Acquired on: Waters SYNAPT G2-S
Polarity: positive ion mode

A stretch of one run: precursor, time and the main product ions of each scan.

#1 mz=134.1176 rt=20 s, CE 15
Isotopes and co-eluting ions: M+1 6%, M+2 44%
m/e|relative abundance
102.090|999
119.026|915
134.116|823
102.994|672
121.089|631
100.952|483
122.093|470
125.955|428
102.079|411
106.065|384
120.970|336
121.085|284
104.021|227
113.063|227
110.944|193
114.899|185
113.854|176
102.896|175
123.152|160
102.882|151
106.033|143
131.910|143

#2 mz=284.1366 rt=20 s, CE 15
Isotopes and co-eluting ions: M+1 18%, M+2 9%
m/e|relative abundance
100.073|999
170.094|755
190.143|744
240.135|714
249.135|714
144.082|683
226.156|653
202.957|632
139.125|622
198.111|619
251.970|612
185.060|602
164.134|591
184.171|591
172.112|589
148.112|581
150.132|536
163.088|530
169.087|530
199.120|530
244.162|530
132.081|520

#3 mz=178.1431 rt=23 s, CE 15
m/e|relative abundance
123.105|999
165.141|889
135.093|743
138.102|646
166.145|560
123.068|500
132.057|487
133.066|475
125.079|463
141.061|451
140.049|439
149.852|439
136.024|390
140.115|390
120.984|378
125.106|329
103.953|317
136.115|317
153.068|317
178.144|290
124.086|268
139.059|268

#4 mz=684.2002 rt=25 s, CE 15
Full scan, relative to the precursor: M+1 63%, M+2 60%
m/e|relative abundance
341.018|999
429.087|478
221.084|418
281.050|330
355.068|290
342.017|280
207.033|268
454.543|219
430.087|201
266.998|200
684.200|193
343.013|158
147.066|156
356.071|125
400.980|119
324.985|95
243.828|93
222.086|86
431.082|72
585.511|70
208.034|60
325.986|55

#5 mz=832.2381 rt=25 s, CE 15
m/e|relative abundance
355.069|999
281.051|616
356.068|361
221.085|298
832.236|245
341.017|212
266.998|167
400.983|153
147.066|151
282.057|149
207.032|138
415.039|121
326.966|106
342.017|94
357.063|87
357.071|86
429.086|66
222.087|62
283.047|57
267.005|43
343.013|43
401.984|40

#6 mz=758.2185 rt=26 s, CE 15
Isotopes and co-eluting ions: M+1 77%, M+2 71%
m/e|relative abundance
281.051|999
341.017|492
758.220|352
221.084|334
282.051|307
355.069|259
147.066|258
429.087|233
415.036|211
503.107|190
342.018|174
326.964|155
207.031|153
283.049|153
324.988|94
415.029|93
430.089|92
266.996|79
356.067|79
416.033|77
343.011|77
267.004|72

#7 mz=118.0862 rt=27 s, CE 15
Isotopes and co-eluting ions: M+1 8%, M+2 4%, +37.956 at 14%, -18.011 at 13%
m/e|relative abundance
118.088|999
110.798|470
101.856|441

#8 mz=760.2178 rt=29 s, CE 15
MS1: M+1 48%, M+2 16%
m/e|relative abundance
281.051|999
221.085|438
341.021|345
282.049|307
147.065|269
760.215|262
283.046|261
207.032|259
341.014|207
342.018|200
417.033|173
504.112|155
208.033|154
283.052|140
282.057|139
355.067|131
415.039|131
222.084|127
416.031|120
343.015|120
102.038|120
328.962|118

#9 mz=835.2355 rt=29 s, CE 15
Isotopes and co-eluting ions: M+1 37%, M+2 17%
m/e|relative abundance
355.069|999
357.066|974
356.070|873
281.049|644
221.084|581
266.998|464
323.941|405
835.237|402
283.048|398
358.071|345
282.050|321
147.065|282
207.034|260
341.021|221
563.502|211
222.080|199
295.019|190
209.030|181
268.999|177
356.061|176
429.089|175
119.918|156

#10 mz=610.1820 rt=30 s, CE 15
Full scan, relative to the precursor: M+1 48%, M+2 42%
m/e|relative abundance
355.069|999
266.998|688
221.084|501
281.050|469
357.069|286
356.065|223
400.982|166
610.185|149
267.999|140
222.085|126
147.066|116
356.075|109
415.031|99
268.996|96
326.963|82
282.050|80
416.032|65
283.263|65
402.974|58
282.057|57
112.897|37
401.987|36

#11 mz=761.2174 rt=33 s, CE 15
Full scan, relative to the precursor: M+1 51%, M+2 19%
m/e|relative abundance
281.051|999
283.049|739
341.016|390
147.066|353
343.016|350
282.050|330
221.087|321
207.032|309
431.088|280
342.018|269
505.109|231
417.032|230
357.064|200
761.228|198
430.084|197
284.047|173
304.217|169
429.082|157
209.028|151
504.106|136
344.014|134
282.057|132

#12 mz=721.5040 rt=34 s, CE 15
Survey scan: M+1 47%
m/e|relative abundance
721.499|999
227.205|913
112.896|526
234.806|354
434.814|347
114.895|343
572.228|312
430.872|274
140.072|243
208.121|231
236.254|231
311.295|220
322.015|204
698.167|204
352.872|200
641.931|200
108.112|196
679.645|193
300.724|189
541.422|185
233.137|181
455.109|181

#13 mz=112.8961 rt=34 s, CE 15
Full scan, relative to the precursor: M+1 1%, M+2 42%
m/e|relative abundance
107.264|999
111.296|432
107.897|370

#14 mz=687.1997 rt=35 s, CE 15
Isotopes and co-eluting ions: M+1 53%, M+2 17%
m/e|relative abundance
343.017|999
431.086|979
342.017|646
341.016|565
221.085|460
207.033|425
429.089|335
432.084|330
341.023|305
430.089|264
266.999|247
147.065|241
687.208|234
357.068|233
268.997|229
222.085|226
344.018|194
687.194|191
402.982|179
344.011|178
223.080|177
209.029|163

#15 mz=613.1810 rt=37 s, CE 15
m/e|relative abundance
357.066|999
356.070|581
355.069|459
268.997|411
358.065|339
266.998|336
221.085|284
281.051|275
283.050|268
268.000|203
222.086|200
326.966|162
105.034|141
269.996|136
147.065|134
328.965|127
114.894|117
223.085|98
149.062|97
284.055|95
402.987|94
284.047|84

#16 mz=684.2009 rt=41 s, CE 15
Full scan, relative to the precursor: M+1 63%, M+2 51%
m/e|relative abundance
341.018|999
429.088|645
221.084|402
342.018|391
355.070|351
207.033|346
430.090|318
684.199|278
281.051|265
343.015|227
266.999|223
147.066|184
431.085|168
400.984|136
357.066|134
356.071|131
324.985|120
208.033|92
222.085|84
282.053|62
149.045|59
268.001|58

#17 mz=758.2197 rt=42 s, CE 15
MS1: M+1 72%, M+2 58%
m/e|relative abundance
281.051|999
341.017|450
221.084|376
282.052|245
758.221|238
429.087|218
503.105|202
147.066|199
415.035|172
355.069|172
207.033|162
326.965|144
342.018|132
266.999|116
283.050|96
343.016|88
504.107|77
356.069|72
149.045|66
299.061|63
430.089|58
431.085|51

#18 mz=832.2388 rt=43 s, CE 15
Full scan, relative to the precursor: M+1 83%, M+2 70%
m/e|relative abundance
355.069|999
281.051|781
356.070|444
221.084|374
832.237|275
266.998|245
357.068|245
341.016|220
147.065|185
207.033|177
282.050|141
415.037|133
400.983|105
222.086|104
326.965|104
503.103|102
283.050|99
429.086|95
416.036|67
267.996|50
149.046|45
430.089|44

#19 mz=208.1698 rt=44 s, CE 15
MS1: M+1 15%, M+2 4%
m/e|relative abundance
208.170|999
192.139|811
193.145|444
176.108|275
178.121|266
178.125|203
163.099|106
162.092|73
165.116|67
194.148|66
179.127|60
177.115|57
194.152|56
149.084|52
164.108|52
138.091|42
177.110|35
150.089|34
193.170|31
137.081|29
136.076|27

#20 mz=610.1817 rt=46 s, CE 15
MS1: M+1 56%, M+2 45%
m/e|relative abundance
355.069|999
266.998|561
221.084|408
356.070|358
281.051|357
357.067|184
147.065|180
400.985|179
268.000|177
282.052|135
610.182|132
401.984|121
326.966|105
222.087|94
268.996|79
415.035|74
283.045|66
149.045|63
207.032|55
402.981|55
265.021|50
223.083|42

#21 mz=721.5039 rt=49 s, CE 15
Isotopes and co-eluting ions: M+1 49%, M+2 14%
m/e|relative abundance
112.897|999
721.509|790
114.893|761
502.362|465
223.966|461
325.036|453
176.874|433
659.910|404
215.748|364
169.903|299
448.292|299
114.896|281
112.092|279
495.741|279
132.118|263
316.095|263
449.545|263
701.729|263
515.379|255
170.215|251
372.890|247
340.239|240

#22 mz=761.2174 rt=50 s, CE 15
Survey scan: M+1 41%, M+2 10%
m/e|relative abundance
281.052|999
283.049|543
282.050|526
221.083|342
343.016|335
283.055|295
431.084|278
761.220|251
505.104|233
357.066|233
283.043|205
341.017|201
147.065|183
222.085|174
504.107|166
326.982|163
184.074|155
417.035|145
761.208|145
342.017|142
207.030|133
430.087|133

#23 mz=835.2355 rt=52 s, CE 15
m/e|relative abundance
281.051|999
357.065|784
283.049|650
356.069|639
221.085|615
355.070|612
835.232|445
341.019|340
282.052|285
207.030|279
222.085|238
266.999|233
148.067|233
343.016|194
269.000|185
415.033|179
357.076|166
267.999|156
209.032|136
431.088|131
358.072|131
326.967|128

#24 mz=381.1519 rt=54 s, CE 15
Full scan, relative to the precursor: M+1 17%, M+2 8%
m/e|relative abundance
381.153|999
318.306|265
244.094|255
131.086|247
133.902|225
310.107|195
240.278|187
217.196|185
363.263|172
309.292|167
209.059|165
112.924|160
219.846|160
189.146|157
268.164|157
343.140|150
153.069|147
214.145|147
321.781|140
203.858|125
211.110|125
212.107|125

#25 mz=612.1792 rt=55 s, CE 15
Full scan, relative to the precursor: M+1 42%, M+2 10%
m/e|relative abundance
357.066|999
356.072|933
355.068|920
266.998|631
281.050|630
221.083|551
268.995|456
358.067|413
267.997|377
612.180|356
283.048|339
147.065|334
356.065|307
222.083|301
282.053|280
401.983|236
112.896|225
402.977|206
223.084|187
207.032|176
221.088|173
402.989|165

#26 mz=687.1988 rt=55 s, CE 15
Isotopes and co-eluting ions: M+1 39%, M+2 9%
m/e|relative abundance
343.014|999
341.015|500
221.083|358
431.086|355
357.064|283
429.088|248
119.902|241
402.981|239
342.018|236
283.045|234
281.050|229
207.034|220
266.999|220
687.203|204
282.052|188
430.089|185
209.030|182
432.085|172
268.994|161
361.026|161
431.096|150
222.085|145

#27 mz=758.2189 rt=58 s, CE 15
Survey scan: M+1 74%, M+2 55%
m/e|relative abundance
281.050|999
341.018|444
147.066|305
282.051|263
221.085|243
355.069|213
326.966|190
758.219|178
207.034|165
429.088|143
342.018|142
415.036|116
266.998|116
283.046|114
503.104|113
356.066|94
343.015|83
504.108|66
416.034|64
430.086|57
283.053|56
415.029|52

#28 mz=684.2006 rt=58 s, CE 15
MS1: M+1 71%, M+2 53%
m/e|relative abundance
341.018|999
429.087|599
221.084|443
355.069|441
207.033|323
266.998|318
147.065|272
281.050|265
342.015|264
343.015|260
684.198|256
430.086|248
400.983|144
342.022|134
356.072|128
324.987|126
357.068|89
222.083|86
268.001|82
431.094|77
208.033|75
431.081|65

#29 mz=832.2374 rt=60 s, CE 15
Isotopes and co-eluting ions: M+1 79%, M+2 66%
m/e|relative abundance
355.069|999
281.051|719
221.085|471
356.071|460
832.237|306
341.018|257
266.998|244
147.065|222
415.034|219
282.050|185
207.032|126
326.968|109
400.984|102
342.018|98
222.084|95
429.087|89
357.071|85
416.040|80
283.047|78
357.062|75
268.002|64
503.104|55

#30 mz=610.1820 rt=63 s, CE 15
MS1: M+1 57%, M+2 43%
m/e|relative abundance
355.069|999
266.999|537
221.084|435
281.050|415
356.070|302
147.067|203
267.998|176
357.069|165
282.051|152
400.981|144
222.085|105
401.986|80
326.969|80
283.048|76
207.033|63
415.032|57
610.179|55
400.988|54
268.995|53
112.897|52
402.982|43
339.039|43

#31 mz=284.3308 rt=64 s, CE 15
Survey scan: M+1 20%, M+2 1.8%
m/e|relative abundance
284.331|999
172.111|51
191.152|47
244.171|46
232.110|42
245.165|41
196.978|38
215.102|34
242.191|33
200.127|32
203.156|31
184.087|31
243.150|30
155.061|30
240.235|30
172.053|28
198.123|28
223.016|26
156.070|25
120.079|24
196.114|23
192.984|21

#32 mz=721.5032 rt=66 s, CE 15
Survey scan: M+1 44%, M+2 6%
m/e|relative abundance
721.507|999
316.363|813
467.782|562
165.110|506
409.290|502
186.222|492
477.782|474
357.934|469
299.910|446
115.115|413
627.502|409
112.897|393
322.153|367
606.186|367
620.961|362
354.388|353
503.731|311
349.283|302
395.165|302
581.826|293
228.158|279
209.009|278

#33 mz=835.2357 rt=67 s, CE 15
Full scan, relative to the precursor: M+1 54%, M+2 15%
m/e|relative abundance
355.068|999
281.050|979
357.069|976
356.071|921
283.048|668
221.084|430
358.070|411
282.049|393
147.066|343
268.996|319
835.229|304
223.083|297
267.000|262
222.083|255
563.502|222
207.032|217
157.038|195
341.016|193
208.033|186
222.088|176
415.034|161
284.047|154

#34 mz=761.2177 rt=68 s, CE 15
m/e|relative abundance
281.052|999
282.052|954
283.049|812
341.019|419
207.032|408
343.014|404
761.215|349
417.032|341
431.083|302
223.081|301
281.046|300
429.087|236
221.087|232
342.017|228
222.085|225
505.102|223
221.081|185
326.962|174
355.073|174
283.043|173
147.066|166
416.034|156

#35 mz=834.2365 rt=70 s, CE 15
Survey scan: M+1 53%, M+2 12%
m/e|relative abundance
355.069|999
281.051|626
356.070|622
221.084|416
357.067|409
207.032|304
266.998|282
834.230|228
147.066|211
834.248|201
283.047|190
282.049|187
222.082|184
417.035|167
341.015|126
342.016|126
431.090|113
223.079|108
416.034|107
505.106|106
341.024|98
199.844|67

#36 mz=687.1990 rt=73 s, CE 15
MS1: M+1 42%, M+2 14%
m/e|relative abundance
341.016|999
431.085|814
343.016|785
342.020|780
266.997|452
283.049|413
207.037|365
221.083|356
357.065|341
223.078|328
355.068|325
326.984|300
208.034|266
147.068|239
268.998|236
327.986|234
207.031|232
282.051|215
402.982|215
222.087|210
209.033|210
432.084|209

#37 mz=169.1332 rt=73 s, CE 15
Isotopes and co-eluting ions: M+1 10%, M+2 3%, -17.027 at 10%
m/e|relative abundance
157.091|999
156.081|708
169.132|573
115.053|500
136.116|473
108.083|384
145.081|330
139.054|294
158.093|277
156.076|275
106.063|257
152.090|161

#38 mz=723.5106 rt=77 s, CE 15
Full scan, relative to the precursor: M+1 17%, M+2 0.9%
m/e|relative abundance
685.433|999
340.322|171
723.511|121
686.433|111
686.446|48
102.092|37
302.193|33

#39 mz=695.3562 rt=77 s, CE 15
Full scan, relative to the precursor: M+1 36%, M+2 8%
m/e|relative abundance
695.360|999
311.290|737
312.296|735
227.201|485
664.983|308
653.391|305
368.114|296
678.317|259
513.492|229
637.336|226
638.206|218
663.441|215
621.281|209
476.334|209
495.262|209
228.204|200
149.100|194
637.297|192
670.340|186
679.411|186
393.084|180
350.345|171

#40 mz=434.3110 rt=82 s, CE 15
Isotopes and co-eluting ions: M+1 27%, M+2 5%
m/e|relative abundance
237.075|999
376.260|860
167.992|799
421.346|736
364.084|725
377.261|662
180.087|652
270.100|649
434.308|626
365.278|620
280.156|579
326.958|568
387.053|558
214.111|547
145.103|536
297.217|536
357.244|526
240.076|494
113.142|473
132.105|473
124.115|463
227.196|444

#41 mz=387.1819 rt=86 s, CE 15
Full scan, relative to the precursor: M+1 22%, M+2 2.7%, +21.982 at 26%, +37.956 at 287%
m/e|relative abundance
105.070|999
175.015|481
331.130|363
129.092|311
119.049|127
149.023|103
318.225|82
106.074|73
296.329|67
167.992|58
270.244|52
373.041|51
157.063|48
157.002|45
176.020|42
111.063|41
347.182|40
191.143|38
191.109|37
263.123|36
108.092|35
240.137|35

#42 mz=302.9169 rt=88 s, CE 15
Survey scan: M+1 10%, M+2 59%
m/e|relative abundance
212.237|999
302.917|258
213.241|171
184.921|110
182.924|87
116.071|71
185.931|54
105.972|49
174.092|41
250.154|41
213.235|40
226.971|39
183.930|35
119.993|32
103.956|32
190.123|31
286.273|30
185.923|30
167.972|30

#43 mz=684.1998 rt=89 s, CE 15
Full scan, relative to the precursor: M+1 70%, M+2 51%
m/e|relative abundance
341.017|999
429.086|591
342.017|451
221.084|406
207.032|352
355.069|347
430.088|339
147.066|275
281.052|213
267.001|177
431.086|164
684.199|156
343.013|146
266.995|131
324.984|125
356.072|122
343.021|90
357.064|86
149.045|81
400.984|81
222.087|80
324.992|68

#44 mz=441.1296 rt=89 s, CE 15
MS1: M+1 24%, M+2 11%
m/e|relative abundance
441.128|999
158.095|273
105.071|248
382.913|231
424.347|216
243.097|202
123.118|199
356.340|174
175.149|160
330.703|149
142.065|145
283.976|145
297.186|145
359.190|145
193.092|142
268.163|142
273.165|142
147.063|138
173.109|131
192.057|131
198.125|131
139.074|128

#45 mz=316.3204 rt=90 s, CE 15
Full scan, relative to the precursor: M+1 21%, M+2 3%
m/e|relative abundance
316.318|999
218.140|336
255.002|289
298.978|289
306.001|282
161.118|244
216.124|231
102.091|229
214.143|228
236.042|219
269.022|219
298.317|212
212.085|197
308.984|193
299.985|190
282.309|174
298.307|169
241.830|165
131.083|152
210.035|146
153.110|136
179.058|130

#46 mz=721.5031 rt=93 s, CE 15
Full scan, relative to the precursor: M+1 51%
m/e|relative abundance
721.497|999
112.896|321
115.922|185
178.873|183
719.961|151
274.094|149
486.933|138
213.141|125
133.087|123
441.933|121
445.225|121
499.417|121
646.120|119
495.300|108
683.275|108
340.320|106
395.387|101
429.661|95
430.920|95
571.461|95
294.951|93
295.283|93

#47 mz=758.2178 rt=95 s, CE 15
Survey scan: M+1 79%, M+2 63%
m/e|relative abundance
281.050|999
341.017|568
221.084|286
282.051|286
758.219|254
415.035|232
429.087|212
147.066|200
207.033|200
503.105|195
355.070|175
430.088|141
342.018|137
266.999|117
326.964|115
283.048|112
504.108|110
343.015|101
416.037|76
359.027|65
148.067|58
356.072|50

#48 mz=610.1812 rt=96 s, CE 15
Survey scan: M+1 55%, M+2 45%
m/e|relative abundance
355.069|999
267.000|658
281.050|479
356.070|417
221.085|367
357.066|313
400.983|235
147.066|218
267.999|170
401.983|167
282.051|152
415.027|106
222.088|83
250.966|74
327.967|73
384.954|62
326.964|61
610.190|53
417.032|51
207.031|50
610.175|49
416.039|49

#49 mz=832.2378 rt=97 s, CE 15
m/e|relative abundance
355.069|999
281.050|580
221.084|438
266.999|276
832.236|268
356.071|206
341.016|188
282.051|175
207.032|151
357.066|136
415.034|128
147.065|115
101.092|104
342.016|85
400.983|81
222.086|77
429.087|74
283.050|68
503.101|52
326.962|51
149.044|49
504.107|46

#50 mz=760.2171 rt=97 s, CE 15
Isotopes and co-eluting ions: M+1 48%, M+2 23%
m/e|relative abundance
282.051|999
281.051|884
341.017|713
283.048|619
112.037|485
760.224|484
281.046|458
221.084|434
343.017|393
147.066|388
342.015|311
328.960|282
356.072|273
504.110|209
417.036|202
505.103|200
326.962|175
430.090|165
207.031|164
207.037|161
416.032|151
266.998|150

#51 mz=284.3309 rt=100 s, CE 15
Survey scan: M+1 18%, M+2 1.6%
m/e|relative abundance
284.331|999
240.232|34
241.237|5

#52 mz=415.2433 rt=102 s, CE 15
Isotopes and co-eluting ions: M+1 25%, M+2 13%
m/e|relative abundance
326.964|999
149.022|699
297.276|617
340.693|531
109.101|437
400.992|390
295.194|368
354.285|362
291.861|356
283.266|352
339.185|350
305.974|331
317.182|325
283.259|322
131.088|319
342.347|306
230.080|293
362.175|293
415.241|260
212.145|256
296.919|256
171.122|250

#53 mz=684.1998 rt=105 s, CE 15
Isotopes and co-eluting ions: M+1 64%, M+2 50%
m/e|relative abundance
341.018|999
429.087|566
355.070|456
221.083|433
207.032|346
430.085|325
342.018|298
267.001|289
281.050|260
147.065|253
356.068|153
266.995|151
343.016|147
324.986|141
222.085|115
684.207|114
400.978|113
684.192|106
431.082|101
342.025|94
208.032|94
357.065|89

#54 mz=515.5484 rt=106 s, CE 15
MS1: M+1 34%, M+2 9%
m/e|relative abundance
258.279|999
259.282|238
422.471|74
240.269|48
423.476|40
281.051|35

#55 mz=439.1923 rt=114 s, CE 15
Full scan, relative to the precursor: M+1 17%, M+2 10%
m/e|relative abundance
439.192|999
144.047|6

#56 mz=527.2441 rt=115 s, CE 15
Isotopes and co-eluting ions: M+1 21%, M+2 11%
m/e|relative abundance
527.243|999
417.265|21
485.355|15
401.286|14
437.333|12
434.482|12
267.121|11
339.184|11
463.767|10
319.879|10
413.104|10
155.021|10
291.114|9
456.036|9
301.213|9
175.108|9
124.086|9
214.955|9
145.124|8
204.170|8
409.900|8
449.185|8

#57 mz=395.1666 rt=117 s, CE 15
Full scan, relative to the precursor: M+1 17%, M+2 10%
m/e|relative abundance
395.167|999
215.256|26
156.188|26
197.104|22
352.973|22
224.849|21
372.255|19
323.842|18
173.790|17
155.841|17
334.329|17
333.333|16
372.240|16
344.411|16
174.088|16
357.240|15
155.061|15
263.162|15
172.107|15
321.222|15
392.721|14
107.118|14

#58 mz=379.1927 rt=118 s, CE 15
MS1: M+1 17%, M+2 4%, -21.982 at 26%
m/e|relative abundance
379.193|999
196.875|16
212.105|12
285.181|10
173.101|9
281.789|9
293.199|9
170.095|8
268.170|8
323.261|8
338.304|8
217.135|7
266.774|7
336.815|7
324.985|6
363.264|6
222.147|6
246.108|6
260.129|6
216.161|6
227.211|6
313.218|6

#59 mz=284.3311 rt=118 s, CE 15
m/e|relative abundance
284.331|999
243.167|49
226.153|48
139.121|42
198.130|39
235.203|37
202.148|33
194.071|31
225.041|31
240.238|30
214.148|29
242.154|29
227.152|29
108.054|29
229.896|28
243.148|28
199.092|27
241.170|27
243.195|26
185.174|25
243.176|25
237.197|24

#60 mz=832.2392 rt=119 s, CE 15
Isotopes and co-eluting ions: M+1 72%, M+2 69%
m/e|relative abundance
355.069|999
281.052|532
221.085|380
267.000|320
281.046|266
341.017|255
147.067|204
356.067|182
356.076|171
357.068|169
221.080|137
207.031|133
832.227|132
283.048|118
282.049|113
415.035|111
832.243|91
400.983|89
326.965|87
429.085|71
282.057|65
416.036|63

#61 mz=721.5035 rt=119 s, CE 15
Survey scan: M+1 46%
m/e|relative abundance
721.510|999
406.744|764
695.291|363
358.328|325
415.036|311
307.138|264
124.111|259
651.799|240
208.111|236
665.322|226
628.728|222
105.919|217
283.262|217
614.161|217
270.071|207
675.065|203
184.071|198
336.322|193
597.500|193
695.585|179
114.894|175
339.681|175

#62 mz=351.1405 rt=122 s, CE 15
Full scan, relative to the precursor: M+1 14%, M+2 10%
m/e|relative abundance
351.141|999
111.974|785
140.013|218
336.246|196
292.195|159
309.201|158
325.324|149
310.197|140
186.113|138
189.103|135
114.057|133
146.102|124
171.101|122
233.132|122
312.323|116
339.162|116
192.109|113
238.073|108
100.099|105
262.205|102
271.000|102
194.088|102

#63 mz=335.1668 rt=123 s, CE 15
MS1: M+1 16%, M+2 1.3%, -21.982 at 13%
m/e|relative abundance
335.168|999
335.162|395
214.087|43
210.137|34
294.987|30
280.133|29
120.079|28
242.270|28
133.077|23
187.071|22
270.935|21
289.267|21
196.116|20
281.056|20
189.159|19
306.092|19
320.198|19
124.048|18
170.047|18
210.131|18
159.093|17
171.042|17
